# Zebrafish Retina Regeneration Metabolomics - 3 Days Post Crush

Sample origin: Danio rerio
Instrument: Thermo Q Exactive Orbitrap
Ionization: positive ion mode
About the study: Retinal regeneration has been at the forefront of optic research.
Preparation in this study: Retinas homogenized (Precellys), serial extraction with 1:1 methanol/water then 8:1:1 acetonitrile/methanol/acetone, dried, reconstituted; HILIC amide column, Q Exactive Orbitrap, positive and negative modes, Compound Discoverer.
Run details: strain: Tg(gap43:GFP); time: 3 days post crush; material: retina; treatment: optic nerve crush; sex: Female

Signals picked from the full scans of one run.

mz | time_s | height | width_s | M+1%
114.092 | 5 | 9.6e6 | 13 | -
114.092 | 7 | 9.3e6 | 3 | -
122.097 | 8 | 4.6e7 | 15 | -
136.112 | 8 | 3.7e6 | 10 | -
114.092 | 15 | 9.5e6 | 5 | -
114.092 | 18 | 9.6e6 | 6 | -
114.092 | 23 | 9.4e6 | 5 | -
130.159 | 28 | 4.5e6 | 10 | -
122.097 | 29 | 4.6e7 | 7 | 0
114.092 | 32 | 9.5e6 | 5 | -
122.097 | 39 | 6.3e7 | 21 | -
250.118 | 39 | 4.6e7 | 4 | 13
399.250 | 39 | 3.5e7 | 4 | 20
114.092 | 39 | 1.3e7 | 19 | -
170.056 | 39 | 7.0e6 | 3 | -
149.023 | 39 | 5.6e6 | 4 | -
113.060 | 39 | 4.5e6 | 6 | -
452.321 | 39 | 4.1e6 | 4 | -
166.086 | 40 | 5.2e9 | 3 | 0
167.089 | 40 | 5.0e8 | 5 | 4
138.055 | 40 | 9.5e7 | 4 | 7
393.285 | 40 | 4.9e7 | 4 | 23
376.259 | 40 | 2.9e7 | 4 | 22
207.113 | 40 | 1.0e7 | 4 | 11
541.338 | 40 | 8.4e6 | 3 | -
245.110 | 40 | 7.3e6 | 4 | 15
159.065 | 40 | 3.9e6 | 4 | -
236.112 | 40 | 3.8e6 | 4 | -
208.097 | 41 | 1.0e9 | 6 | 11
162.055 | 41 | 3.3e8 | 5 | 9
373.175 | 41 | 6.6e7 | 4 | 22
180.065 | 41 | 4.0e7 | 4 | 10
217.107 | 41 | 3.7e7 | 7 | 11
285.123 | 41 | 2.0e7 | 5 | 16
230.079 | 41 | 7.2e6 | 4 | 15
234.133 | 41 | 5.4e6 | 7 | 12
152.071 | 41 | 4.4e6 | 4 | -
119.085 | 41 | 4.3e6 | 5 | -
209.094 | 41 | 3.8e6 | 5 | -
382.186 | 41 | 3.8e6 | 5 | -
206.083 | 43 | 8.2e7 | 4 | 5
225.123 | 43 | 6.4e7 | 5 | 12
415.211 | 43 | 4.5e7 | 5 | 25
207.075 | 43 | 3.0e7 | 4 | 15
166.084 | 43 | 2.6e7 | 6 | -
432.238 | 43 | 1.5e7 | 5 | 29
299.121 | 43 | 1.1e7 | 4 | 22
164.040 | 43 | 1.1e7 | 5 | -
219.095 | 43 | 1.0e7 | 4 | -
194.081 | 43 | 7.2e6 | 6 | -
253.154 | 43 | 5.5e6 | 6 | 17
234.116 | 43 | 4.6e6 | 4 | -
182.081 | 43 | 4.6e6 | 7 | -
580.290 | 43 | 4.1e6 | 4 | 27
220.097 | 44 | 5.3e7 | 5 | 13
163.133 | 44 | 2.6e7 | 4 | 8
207.159 | 44 | 7.9e6 | 3 | -
179.064 | 45 | 4.7e7 | 5 | -
149.117 | 45 | 5.2e6 | 4 | -
211.110 | 46 | 1.9e7 | 4 | -
89.060 | 46 | 4.7e6 | 5 | -
117.091 | 46 | 4.4e6 | 5 | -
73.065 | 46 | 4.3e6 | 5 | -
135.102 | 47 | 4.8e7 | 4 | 7
166.051 | 47 | 1.1e7 | 4 | -
167.044 | 47 | 5.8e6 | 3 | -
198.098 | 48 | 1.9e9 | 8 | 1
144.048 | 48 | 1.2e9 | 9 | 6
199.101 | 48 | 9.6e7 | 7 | 1
197.094 | 48 | 4.8e7 | 7 | -
199.095 | 48 | 2.6e7 | 8 | 4
244.191 | 48 | 2.0e7 | 4 | 12
145.047 | 49 | 8.5e6 | 6 | 7
266.172 | 49 | 7.8e6 | 4 | -
145.045 | 49 | 3.8e6 | 5 | 17
138.055 | 50 | 3.1e7 | 4 | -
121.068 | 50 | 1.7e7 | 4 | 7
212.164 | 50 | 5.7e6 | 4 | 13
173.107 | 51 | 1.8e7 | 6 | 13
139.058 | 51 | 1.5e7 | 4 | -
135.102 | 51 | 1.0e7 | 6 | -
144.051 | 51 | 4.1e6 | 7 | -
188.074 | 52 | 8.8e7 | 5 | 7
105.037 | 52 | 7.2e6 | 7 | -
170.063 | 52 | 6.8e6 | 4 | 7
114.092 | 53 | 2.6e7 | 4 | 7
217.107 | 54 | 3.8e7 | 4 | 10
235.117 | 54 | 2.1e7 | 4 | 11
149.071 | 54 | 8.5e6 | 4 | 10
173.081 | 54 | 5.6e6 | 4 | -
252.144 | 54 | 5.4e6 | 3 | -
180.065 | 55 | 1.4e8 | 4 | 9
170.117 | 56 | 1.8e7 | 5 | -
231.127 | 56 | 1.3e7 | 7 | 7
100.076 | 56 | 6.4e6 | 9 | 6
133.076 | 57 | 9.4e6 | 4 | -
301.119 | 57 | 4.2e6 | 3 | -
123.055 | 58 | 1.6e9 | 3 | -
239.149 | 58 | 9.2e7 | 5 | 11
195.123 | 58 | 8.8e7 | 4 | -
122.097 | 58 | 7.3e7 | 3 | 9
300.201 | 58 | 4.7e7 | 3 | 13
283.175 | 58 | 3.7e7 | 3 | 15
256.175 | 58 | 1.8e7 | 3 | -
130.159 | 58 | 1.7e7 | 10 | -
150.055 | 58 | 1.2e7 | 5 | -
430.243 | 58 | 1.1e7 | 3 | -
298.097 | 58 | 8.3e6 | 3 | 26
150.128 | 58 | 7.4e6 | 5 | -
136.112 | 58 | 6.9e6 | 7 | 11
182.081 | 58 | 5.2e6 | 4 | -
878.569 | 58 | 4.4e6 | 3 | 51
122.097 | 59 | 8.1e7 | 5 | 9
151.096 | 59 | 2.6e7 | 4 | -
204.069 | 59 | 2.4e7 | 3 | 8
250.093 | 59 | 2.2e7 | 4 | 11
344.228 | 59 | 2.1e7 | 4 | -
134.079 | 59 | 1.1e7 | 4 | -
118.086 | 59 | 1.1e7 | 4 | -
84.081 | 59 | 8.3e6 | 5 | -
217.107 | 59 | 7.4e6 | 5 | -
388.254 | 59 | 7.0e6 | 3 | 20
164.143 | 59 | 4.9e6 | 5 | 11
144.982 | 59 | 4.8e6 | 10 | -
334.159 | 59 | 3.9e6 | 4 | -
432.280 | 60 | 3.6e6 | 4 | -
79.022 | 62 | 2.6e9 | 4 | 0
159.031 | 62 | 9.7e6 | 6 | 5
158.038 | 62 | 4.4e6 | 7 | 11
80.021 | 63 | 2.2e7 | 8 | -
79.022 | 64 | 2.1e9 | 4 | 0
80.025 | 64 | 5.8e7 | 8 | 9
122.071 | 67 | 4.5e6 | 3 | -
287.140 | 67 | 3.7e6 | 8 | -
79.022 | 68 | 1.6e9 | 4 | -
81.045 | 68 | 5.2e6 | 5 | -
287.150 | 69 | 8.4e8 | 18 | 16
288.147 | 70 | 1.1e7 | 19 | 5
309.132 | 70 | 5.5e6 | 9 | 17
81.045 | 70 | 5.3e6 | 16 | -
166.086 | 71 | 6.5e6 | 10 | -
79.022 | 72 | 1.2e9 | 7 | -
79.022 | 76 | 1.0e9 | 6 | -
79.022 | 80 | 8.7e8 | 4 | 2
79.022 | 81 | 7.2e8 | 4 | 2
122.097 | 82 | 1.8e7 | 8 | -
114.092 | 83 | 7.3e6 | 16 | -
79.022 | 85 | 6.2e8 | 7 | -
168.065 | 85 | 5.5e6 | 9 | -
144.048 | 85 | 4.8e6 | 20 | -
79.022 | 88 | 7.2e8 | 9 | -
122.097 | 88 | 2.3e7 | 5 | -
166.086 | 88 | 8.8e6 | 19 | -
168.065 | 89 | 5.9e6 | 4 | -
81.018 | 92 | 2.0e7 | 20 | -
150.055 | 92 | 3.8e6 | 17 | -
122.097 | 95 | 3.3e7 | 7 | -
79.022 | 98 | 2.8e8 | 4 | 3
150.055 | 99 | 4.0e6 | 16 | 10
79.022 | 100 | 3.4e8 | 9 | -
122.097 | 100 | 3.4e7 | 8 | -
168.065 | 101 | 5.7e6 | 19 | 10
114.092 | 103 | 7.3e6 | 13 | -
138.091 | 103 | 5.4e6 | 9 | 8
79.022 | 107 | 2.6e8 | 8 | -
122.097 | 107 | 3.6e7 | 4 | 0
114.092 | 107 | 7.6e6 | 4 | -
123.055 | 110 | 1.2e7 | 8 | -
122.097 | 111 | 3.7e7 | 3 | -
79.022 | 112 | 3.0e8 | 8 | -
123.055 | 112 | 1.2e7 | 3 | -
79.022 | 114 | 2.1e8 | 4 | -
114.092 | 114 | 8.1e6 | 7 | -
122.097 | 115 | 3.8e7 | 6 | -
81.018 | 115 | 9.4e6 | 16 | -
215.069 | 116 | 8.3e6 | 13 | 6
193.088 | 117 | 7.4e6 | 14 | 6
210.114 | 117 | 6.8e6 | 12 | 8
136.062 | 117 | 3.9e6 | 3 | -
79.022 | 119 | 1.7e8 | 5 | -
79.022 | 120 | 2.0e8 | 5 | -
136.062 | 121 | 5.8e7 | 4 | -
122.097 | 123 | 3.9e7 | 19 | -
79.022 | 124 | 1.7e8 | 6 | -
136.062 | 124 | 9.1e7 | 6 | -
136.062 | 128 | 1.0e8 | 5 | -
316.211 | 129 | 1.1e7 | 38 | 18
114.092 | 129 | 9.2e6 | 15 | -
146.117 | 130 | 7.7e6 | 17 | 9
136.062 | 131 | 1.0e8 | 5 | -
220.118 | 133 | 3.6e7 | 5 | -
136.062 | 136 | 9.9e7 | 7 | -
79.022 | 136 | 2.1e7 | 6 | -
114.092 | 136 | 8.9e6 | 12 | -
217.107 | 136 | 6.0e6 | 65 | -
130.159 | 141 | 6.5e6 | 16 | -
220.118 | 143 | 9.1e7 | 20 | 10
136.062 | 144 | 1.0e8 | 8 | -
242.100 | 144 | 1.1e7 | 21 | 10
122.097 | 145 | 2.3e7 | 10 | -
